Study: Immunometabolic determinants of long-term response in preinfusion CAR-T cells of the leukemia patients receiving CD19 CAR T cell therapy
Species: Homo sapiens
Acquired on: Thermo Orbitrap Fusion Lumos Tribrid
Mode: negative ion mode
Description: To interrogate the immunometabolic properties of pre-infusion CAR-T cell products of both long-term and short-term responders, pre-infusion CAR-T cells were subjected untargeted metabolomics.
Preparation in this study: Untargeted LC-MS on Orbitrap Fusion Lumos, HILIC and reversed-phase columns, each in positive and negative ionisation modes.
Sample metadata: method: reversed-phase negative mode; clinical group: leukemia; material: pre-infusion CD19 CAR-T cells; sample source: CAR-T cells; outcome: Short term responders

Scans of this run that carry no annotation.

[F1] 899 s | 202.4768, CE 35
53.5665 : 252
54.1034 : 301
72.5933 : 299
81.1403 : 321
86.3270 : 276
86.4682 : 290
91.2629 : 313
100.3297 : 262
110.3998 : 262
110.7011 : 256
130.1676 : 305
161.2622 : 319
169.6012 : 294
178.2911 : 999

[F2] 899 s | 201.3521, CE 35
52.8517 : 320
65.9983 : 287
75.8055 : 283
79.0879 : 302
127.5553 : 308
131.3566 : 358
178.2945 : 999
189.4648 : 320

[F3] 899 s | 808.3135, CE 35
89.8616 : 352
93.9052 : 404
125.1657 : 515
138.1796 : 638
141.9576 : 535
171.0586 : 668
257.2476 : 799
277.3329 : 778
350.3167 : 855
389.4298 : 706
503.3362 : 693
551.2346 : 717
563.3568 : 801
573.2064 : 815
798.5363 : 999

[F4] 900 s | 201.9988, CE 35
66.0734 : 799
89.9086 : 958
100.9631 : 879
125.0708 : 999
149.1277 : 970

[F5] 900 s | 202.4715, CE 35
52.0333 : 999
60.9021 : 746
107.0330 : 952
140.9362 : 761
190.9872 : 880
